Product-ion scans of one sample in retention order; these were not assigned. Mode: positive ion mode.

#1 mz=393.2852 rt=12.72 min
	m/z 90.9762, ab 67
	m/z 120.9897, ab 64
	m/z 132.9877, ab 48
	m/z 137.0553, ab 54
	m/z 158.9663, ab 100
	m/z 226.9520, ab 66
	m/z 305.1542, ab 69
	m/z 391.1893, ab 29

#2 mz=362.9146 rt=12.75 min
	m/z 90.9773, ab 27
	m/z 149.1203, ab 11
	m/z 150.9901, ab 8
	m/z 158.9630, ab 100
	m/z 212.0437, ab 9
	m/z 226.9505, ab 37
	m/z 230.0610, ab 37
	m/z 231.0658, ab 9
	m/z 232.0610, ab 16
	m/z 233.0667, ab 9
	m/z 240.0592, ab 28
	m/z 291.1465, ab 9
	m/z 307.2450, ab 9
	m/z 351.0347, ab 9

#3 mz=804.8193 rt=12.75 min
	m/z 158.9612, ab 34
	m/z 226.9510, ab 100
	m/z 227.9513, ab 11
	m/z 263.1270, ab 14
	m/z 294.9523, ab 10
	m/z 362.9260, ab 33
	m/z 430.9161, ab 49
	m/z 431.9248, ab 12
	m/z 498.9044, ab 25
	m/z 566.8727, ab 20
	m/z 634.8971, ab 11
	m/z 702.8655, ab 26
	m/z 706.8465, ab 11
	m/z 770.8613, ab 19

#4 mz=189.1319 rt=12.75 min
	m/z 106.9089, ab 13
	m/z 131.0743, ab 10
	m/z 134.0967, ab 78
	m/z 135.0983, ab 15
	m/z 138.0876, ab 11
	m/z 146.0955, ab 13
	m/z 148.1158, ab 15
	m/z 149.1188, ab 100
	m/z 156.0771, ab 8
	m/z 158.1050, ab 10
	m/z 159.1034, ab 18
	m/z 160.0967, ab 16
	m/z 174.1150, ab 25
	m/z 185.1059, ab 10

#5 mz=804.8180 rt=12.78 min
	m/z 158.9633, ab 58
	m/z 226.9505, ab 100
	m/z 362.9258, ab 30
	m/z 401.9497, ab 20
	m/z 420.9048, ab 21
	m/z 430.9177, ab 52
	m/z 465.0691, ab 18
	m/z 498.9069, ab 38
	m/z 554.9080, ab 18
	m/z 566.8900, ab 25
	m/z 566.9505, ab 23
	m/z 634.8684, ab 23
	m/z 736.4880, ab 18
	m/z 771.8571, ab 21

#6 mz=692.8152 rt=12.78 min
	m/z 158.9641, ab 23
	m/z 200.9462, ab 27
	m/z 216.9220, ab 71
	m/z 218.9214, ab 26
	m/z 226.9528, ab 100
	m/z 283.9845, ab 19
	m/z 284.9170, ab 19
	m/z 287.9692, ab 20
	m/z 294.9416, ab 37
	m/z 311.0759, ab 19
	m/z 352.8948, ab 63
	m/z 420.8941, ab 19
	m/z 502.8723, ab 21
	m/z 608.8835, ab 22

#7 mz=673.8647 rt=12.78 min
	m/z 158.9617, ab 20
	m/z 159.9693, ab 18
	m/z 200.9517, ab 43
	m/z 226.9537, ab 100
	m/z 232.8990, ab 20
	m/z 265.9619, ab 73
	m/z 266.9655, ab 23
	m/z 336.0403, ab 19
	m/z 336.9254, ab 35
	m/z 362.9202, ab 20
	m/z 374.9560, ab 20
	m/z 404.9037, ab 21
	m/z 535.4205, ab 19
	m/z 570.9332, ab 20

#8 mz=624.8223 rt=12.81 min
	m/z 145.9627, ab 18
	m/z 158.9648, ab 49
	m/z 216.9225, ab 62
	m/z 218.9216, ab 18
	m/z 226.9508, ab 100
	m/z 265.9567, ab 18
	m/z 270.9845, ab 17
	m/z 336.9280, ab 38
	m/z 337.2557, ab 19
	m/z 349.9416, ab 20
	m/z 352.9047, ab 18
	m/z 354.8928, ab 40
	m/z 434.8924, ab 18
	m/z 518.3537, ab 18

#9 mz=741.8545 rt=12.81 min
	m/z 158.9654, ab 43
	m/z 186.1246, ab 16
	m/z 200.9527, ab 20
	m/z 226.9521, ab 100
	m/z 265.9686, ab 52
	m/z 333.9457, ab 25
	m/z 336.9258, ab 79
	m/z 362.9301, ab 24
	m/z 363.9239, ab 16
	m/z 401.9379, ab 16
	m/z 404.9240, ab 27
	m/z 431.9191, ab 16
	m/z 469.9265, ab 17
	m/z 472.9004, ab 15

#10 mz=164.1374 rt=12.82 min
	m/z 94.0788, ab 12
	m/z 108.0810, ab 9
	m/z 119.0664, ab 9
	m/z 120.0807, ab 19
	m/z 121.0841, ab 29
	m/z 122.0921, ab 11
	m/z 134.0968, ab 72
	m/z 135.1038, ab 100
	m/z 135.1256, ab 9
	m/z 136.1052, ab 24
	m/z 148.1100, ab 16
	m/z 149.1189, ab 25
	m/z 150.1231, ab 11
	m/z 164.1412, ab 36

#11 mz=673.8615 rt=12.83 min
	m/z 158.9623, ab 38
	m/z 174.9428, ab 16
	m/z 200.9501, ab 31
	m/z 201.9499, ab 15
	m/z 226.9499, ab 100
	m/z 249.1441, ab 16
	m/z 265.9628, ab 91
	m/z 294.9344, ab 24
	m/z 309.1294, ab 17
	m/z 336.9271, ab 64
	m/z 336.9842, ab 16
	m/z 362.9287, ab 39
	m/z 375.9376, ab 24
	m/z 430.8988, ab 16

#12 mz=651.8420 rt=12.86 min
	m/z 129.9855, ab 9
	m/z 158.9628, ab 31
	m/z 189.0047, ab 8
	m/z 200.9536, ab 11
	m/z 226.9495, ab 100
	m/z 228.9571, ab 10
	m/z 242.9192, ab 10
	m/z 243.9371, ab 13
	m/z 245.0737, ab 8
	m/z 265.9541, ab 9
	m/z 270.9688, ab 10
	m/z 294.9494, ab 9
	m/z 352.8985, ab 11
	m/z 465.2080, ab 9

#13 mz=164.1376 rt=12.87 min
	m/z 93.0705, ab 7
	m/z 103.0538, ab 7
	m/z 106.0657, ab 7
	m/z 107.0726, ab 7
	m/z 120.0817, ab 28
	m/z 121.0918, ab 15
	m/z 133.0912, ab 7
	m/z 134.0962, ab 93
	m/z 135.1046, ab 100
	m/z 136.1112, ab 12
	m/z 146.0938, ab 8
	m/z 148.1133, ab 34
	m/z 149.1194, ab 15
	m/z 150.1189, ab 13

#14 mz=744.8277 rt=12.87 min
	m/z 135.0036, ab 18
	m/z 226.9500, ab 74
	m/z 242.9264, ab 18
	m/z 336.9284, ab 34
	m/z 401.9375, ab 35
	m/z 404.9159, ab 35
	m/z 430.9102, ab 31
	m/z 469.9170, ab 38
	m/z 470.9245, ab 20
	m/z 472.9026, ab 100
	m/z 475.9602, ab 18
	m/z 498.8953, ab 22
	m/z 537.9081, ab 26
	m/z 540.8866, ab 24

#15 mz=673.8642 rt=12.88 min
	m/z 129.9893, ab 12
	m/z 135.0036, ab 12
	m/z 158.9630, ab 16
	m/z 174.0182, ab 14
	m/z 200.9517, ab 53
	m/z 216.9337, ab 12
	m/z 226.9502, ab 100
	m/z 242.9270, ab 35
	m/z 263.1617, ab 12
	m/z 265.9605, ab 59
	m/z 268.9416, ab 16
	m/z 336.9236, ab 35
	m/z 430.9302, ab 12
	m/z 591.8977, ab 12

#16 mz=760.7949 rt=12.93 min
	m/z 226.9529, ab 100
	m/z 242.0031, ab 15
	m/z 245.2180, ab 19
	m/z 265.9682, ab 29
	m/z 266.9781, ab 16
	m/z 270.9763, ab 22
	m/z 294.9396, ab 18
	m/z 336.9268, ab 16
	m/z 352.9005, ab 17
	m/z 362.9341, ab 49
	m/z 430.9109, ab 25
	m/z 540.8966, ab 15
	m/z 542.8823, ab 23
	m/z 574.4802, ab 16

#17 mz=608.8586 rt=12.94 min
	m/z 129.9916, ab 18
	m/z 190.7850, ab 18
	m/z 200.9521, ab 79
	m/z 226.9520, ab 71
	m/z 251.1273, ab 16
	m/z 265.9607, ab 21
	m/z 268.9609, ab 26
	m/z 294.9322, ab 22
	m/z 336.9279, ab 100
	m/z 362.9343, ab 17
	m/z 401.9434, ab 28
	m/z 404.9122, ab 51
	m/z 472.8982, ab 24
	m/z 585.8928, ab 17

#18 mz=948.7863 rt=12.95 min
	m/z 158.9637, ab 31
	m/z 226.9507, ab 100
	m/z 242.9200, ab 20
	m/z 362.9275, ab 55
	m/z 380.2799, ab 18
	m/z 540.8958, ab 26
	m/z 560.9135, ab 20
	m/z 577.3353, ab 19
	m/z 608.8684, ab 21
	m/z 676.8711, ab 37
	m/z 744.8439, ab 19
	m/z 745.8585, ab 23
	m/z 772.8444, ab 19
	m/z 809.8608, ab 19

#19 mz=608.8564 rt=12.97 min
	m/z 158.9618, ab 23
	m/z 197.9770, ab 28
	m/z 200.9542, ab 100
	m/z 226.9495, ab 52
	m/z 242.9249, ab 31
	m/z 265.9617, ab 61
	m/z 336.9247, ab 84
	m/z 338.9258, ab 21
	m/z 360.8101, ab 25
	m/z 362.9225, ab 21
	m/z 402.9355, ab 30
	m/z 404.9140, ab 59
	m/z 430.9330, ab 28
	m/z 472.8877, ab 23

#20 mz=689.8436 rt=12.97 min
	m/z 158.9626, ab 31
	m/z 226.9509, ab 100
	m/z 265.9677, ab 25
	m/z 334.9610, ab 18
	m/z 352.8988, ab 25
	m/z 362.9205, ab 33
	m/z 403.9533, ab 16
	m/z 404.9161, ab 29
	m/z 420.8792, ab 32
	m/z 430.9084, ab 28
	m/z 472.9096, ab 30
	m/z 488.8711, ab 27
	m/z 566.8915, ab 21
	m/z 676.8660, ab 20

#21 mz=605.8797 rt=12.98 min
	m/z 129.9896, ab 18
	m/z 158.9621, ab 21
	m/z 200.9507, ab 100
	m/z 226.9498, ab 82
	m/z 243.9733, ab 16
	m/z 265.9618, ab 59
	m/z 266.9784, ab 29
	m/z 296.9983, ab 18
	m/z 309.1656, ab 17
	m/z 319.2260, ab 18
	m/z 330.2535, ab 18
	m/z 336.1750, ab 24
	m/z 404.9153, ab 20
	m/z 420.8759, ab 17

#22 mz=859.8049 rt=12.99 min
	m/z 158.9602, ab 18
	m/z 221.9739, ab 19
	m/z 226.9512, ab 100
	m/z 242.9227, ab 21
	m/z 325.2155, ab 24
	m/z 336.9242, ab 21
	m/z 362.9297, ab 32
	m/z 378.9029, ab 17
	m/z 430.9122, ab 28
	m/z 459.1246, ab 22
	m/z 469.9162, ab 23
	m/z 567.8863, ab 19
	m/z 689.8492, ab 19
	m/z 720.8498, ab 18

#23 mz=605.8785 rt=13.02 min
	m/z 158.9619, ab 21
	m/z 200.9505, ab 100
	m/z 226.9479, ab 29
	m/z 227.9451, ab 7
	m/z 239.9580, ab 10
	m/z 242.9156, ab 10
	m/z 243.9411, ab 8
	m/z 246.1147, ab 9
	m/z 265.9625, ab 39
	m/z 336.9188, ab 19
	m/z 364.1529, ab 10
	m/z 469.3538, ab 8
	m/z 502.9431, ab 7
	m/z 539.0229, ab 9

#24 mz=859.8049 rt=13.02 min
	m/z 158.9630, ab 20
	m/z 226.9502, ab 100
	m/z 263.1337, ab 19
	m/z 270.9713, ab 21
	m/z 294.9409, ab 19
	m/z 430.9156, ab 24
	m/z 447.8832, ab 18
	m/z 473.9004, ab 20
	m/z 498.8849, ab 22
	m/z 566.8673, ab 18
	m/z 634.8755, ab 20
	m/z 719.8342, ab 17
	m/z 790.5675, ab 20
	m/z 791.5829, ab 17

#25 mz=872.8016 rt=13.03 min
	m/z 158.9634, ab 14
	m/z 226.9515, ab 100
	m/z 265.9449, ab 8
	m/z 294.9370, ab 12
	m/z 362.9258, ab 33
	m/z 430.9133, ab 44
	m/z 498.8935, ab 14
	m/z 566.8890, ab 16
	m/z 631.8894, ab 9
	m/z 634.8759, ab 13
	m/z 702.8519, ab 18
	m/z 770.8473, ab 12
	m/z 838.8314, ab 9
	m/z 870.4999, ab 9

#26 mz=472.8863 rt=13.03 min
	m/z 129.9907, ab 48
	m/z 135.0042, ab 26
	m/z 158.9612, ab 36
	m/z 197.9739, ab 15
	m/z 200.9520, ab 100
	m/z 201.9560, ab 20
	m/z 226.9484, ab 27
	m/z 243.9481, ab 16
	m/z 265.9579, ab 16
	m/z 271.0614, ab 14
	m/z 278.1883, ab 17
	m/z 385.2328, ab 24
	m/z 458.1285, ab 20
	m/z 471.3484, ab 15

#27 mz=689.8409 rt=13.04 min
	m/z 158.9629, ab 32
	m/z 226.9511, ab 100
	m/z 294.9461, ab 28
	m/z 336.9247, ab 22
	m/z 352.8972, ab 47
	m/z 352.9782, ab 25
	m/z 362.9319, ab 44
	m/z 363.9388, ab 24
	m/z 404.9168, ab 26
	m/z 420.8823, ab 68
	m/z 430.9173, ab 64
	m/z 489.8837, ab 34
	m/z 498.8964, ab 28
	m/z 540.8928, ab 30

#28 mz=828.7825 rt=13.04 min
	m/z 158.9620, ab 32
	m/z 226.9494, ab 100
	m/z 227.9618, ab 17
	m/z 242.9327, ab 14
	m/z 265.9611, ab 16
	m/z 294.9387, ab 19
	m/z 362.9271, ab 33
	m/z 420.8857, ab 18
	m/z 422.8802, ab 21
	m/z 430.9113, ab 29
	m/z 556.8551, ab 36
	m/z 558.8534, ab 18
	m/z 566.8832, ab 27
	m/z 626.8599, ab 32

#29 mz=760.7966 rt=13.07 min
	m/z 158.9660, ab 23
	m/z 226.9512, ab 100
	m/z 242.9167, ab 19
	m/z 336.9261, ab 18
	m/z 352.8946, ab 55
	m/z 354.8890, ab 36
	m/z 362.9226, ab 31
	m/z 398.2181, ab 22
	m/z 404.9109, ab 39
	m/z 420.8785, ab 29
	m/z 422.8758, ab 29
	m/z 540.8745, ab 25
	m/z 608.8898, ab 23
	m/z 624.8292, ab 19

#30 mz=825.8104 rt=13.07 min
	m/z 158.9629, ab 27
	m/z 226.9497, ab 100
	m/z 227.9588, ab 16
	m/z 294.9279, ab 13
	m/z 336.9204, ab 18
	m/z 352.8950, ab 22
	m/z 362.9261, ab 34
	m/z 404.9259, ab 17
	m/z 420.8822, ab 26
	m/z 430.9177, ab 24
	m/z 472.9028, ab 25
	m/z 540.8835, ab 18
	m/z 608.8875, ab 20
	m/z 744.8347, ab 21

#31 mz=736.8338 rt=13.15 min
	m/z 158.9646, ab 18
	m/z 226.9527, ab 100
	m/z 227.9557, ab 6
	m/z 294.9397, ab 7
	m/z 362.9294, ab 35
	m/z 363.9367, ab 6
	m/z 430.9148, ab 34
	m/z 431.9166, ab 5
	m/z 498.9011, ab 19
	m/z 566.8889, ab 18
	m/z 567.9122, ab 5
	m/z 568.9266, ab 4
	m/z 634.8854, ab 19
	m/z 702.8626, ab 13

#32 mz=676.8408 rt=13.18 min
	m/z 158.9636, ab 17
	m/z 176.0666, ab 6
	m/z 200.9525, ab 100
	m/z 226.9503, ab 54
	m/z 288.9247, ab 7
	m/z 336.9271, ab 62
	m/z 336.9709, ab 8
	m/z 339.0345, ab 7
	m/z 362.9254, ab 14
	m/z 378.9196, ab 7
	m/z 404.9163, ab 9
	m/z 430.9093, ab 12
	m/z 446.8994, ab 18
	m/z 671.3640, ab 8

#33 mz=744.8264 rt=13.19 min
	m/z 158.9601, ab 13
	m/z 200.9509, ab 60
	m/z 226.9485, ab 89
	m/z 242.9253, ab 23
	m/z 270.9794, ab 15
	m/z 336.9286, ab 100
	m/z 337.9369, ab 25
	m/z 362.9294, ab 15
	m/z 404.9157, ab 52
	m/z 430.9195, ab 25
	m/z 446.9190, ab 21
	m/z 474.9055, ab 17
	m/z 566.8885, ab 32
	m/z 611.8560, ab 14

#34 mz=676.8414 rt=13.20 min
	m/z 158.9613, ab 20
	m/z 200.9519, ab 100
	m/z 201.9558, ab 13
	m/z 226.9499, ab 69
	m/z 242.9300, ab 16
	m/z 268.9353, ab 15
	m/z 271.1529, ab 11
	m/z 336.9284, ab 59
	m/z 337.9261, ab 14
	m/z 362.9211, ab 30
	m/z 404.9123, ab 20
	m/z 430.9032, ab 20
	m/z 446.8934, ab 16
	m/z 644.8615, ab 11

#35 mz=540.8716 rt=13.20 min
	m/z 158.9642, ab 19
	m/z 174.9614, ab 6
	m/z 175.0694, ab 6
	m/z 198.9326, ab 6
	m/z 200.9505, ab 100
	m/z 200.9925, ab 6
	m/z 220.9318, ab 6
	m/z 226.9496, ab 27
	m/z 227.9499, ab 6
	m/z 244.9279, ab 6
	m/z 246.9463, ab 14
	m/z 288.9102, ab 10
	m/z 310.9252, ab 7
	m/z 382.9080, ab 6

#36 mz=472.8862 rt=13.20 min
	m/z 90.9748, ab 21
	m/z 129.9903, ab 21
	m/z 158.9630, ab 31
	m/z 174.8983, ab 17
	m/z 174.9373, ab 20
	m/z 174.9531, ab 29
	m/z 200.9531, ab 100
	m/z 212.8255, ab 15
	m/z 226.9518, ab 27
	m/z 230.9283, ab 18
	m/z 242.9169, ab 19
	m/z 246.9284, ab 13
	m/z 260.8866, ab 15
	m/z 295.1484, ab 17

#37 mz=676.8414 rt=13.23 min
	m/z 158.9663, ab 10
	m/z 200.9525, ab 100
	m/z 226.9492, ab 38
	m/z 227.9594, ab 9
	m/z 268.9412, ab 9
	m/z 288.9421, ab 11
	m/z 324.8613, ab 12
	m/z 336.9293, ab 41
	m/z 357.9240, ab 9
	m/z 360.8867, ab 10
	m/z 404.9149, ab 16
	m/z 425.9492, ab 10
	m/z 430.9230, ab 16
	m/z 502.8706, ab 13

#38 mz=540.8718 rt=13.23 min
	m/z 158.9648, ab 41
	m/z 178.9246, ab 11
	m/z 197.1908, ab 10
	m/z 200.9514, ab 100
	m/z 226.9518, ab 46
	m/z 238.9417, ab 11
	m/z 242.9248, ab 17
	m/z 288.9203, ab 14
	m/z 295.1454, ab 10
	m/z 310.9012, ab 11
	m/z 336.9256, ab 12
	m/z 352.9223, ab 9
	m/z 376.8807, ab 14
	m/z 380.9134, ab 11

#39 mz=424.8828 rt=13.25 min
	m/z 90.9784, ab 15
	m/z 163.9428, ab 15
	m/z 164.9714, ab 13
	m/z 188.9250, ab 18
	m/z 197.9238, ab 14
	m/z 202.7943, ab 11
	m/z 214.9216, ab 18
	m/z 220.9315, ab 100
	m/z 224.9140, ab 11
	m/z 238.9512, ab 17
	m/z 271.9341, ab 17
	m/z 288.9211, ab 17
	m/z 312.3053, ab 17
	m/z 329.8775, ab 12

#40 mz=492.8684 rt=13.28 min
	m/z 96.0818, ab 18
	m/z 158.9617, ab 32
	m/z 194.9365, ab 14
	m/z 220.9335, ab 100
	m/z 221.9422, ab 18
	m/z 232.9231, ab 18
	m/z 271.9012, ab 15
	m/z 288.7224, ab 19
	m/z 288.9210, ab 49
	m/z 289.7717, ab 18
	m/z 293.1284, ab 15
	m/z 386.8717, ab 18
	m/z 429.8068, ab 16
	m/z 490.0781, ab 20

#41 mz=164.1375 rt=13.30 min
	m/z 117.0563, ab 22
	m/z 121.0823, ab 22
	m/z 128.9652, ab 22
	m/z 132.0800, ab 18
	m/z 134.0953, ab 43
	m/z 135.1030, ab 100
	m/z 136.1059, ab 17
	m/z 144.9589, ab 23
	m/z 146.0969, ab 17
	m/z 148.0905, ab 18
	m/z 148.1136, ab 17
	m/z 149.1195, ab 19
	m/z 150.1231, ab 18
	m/z 164.1400, ab 24

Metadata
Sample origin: Acropora yongei
Mass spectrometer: maXis
Method: C18 UPLC, positive ESI, maXis Q-TOF
Material: coral tissue extract
Extract: 70% methanol
Title: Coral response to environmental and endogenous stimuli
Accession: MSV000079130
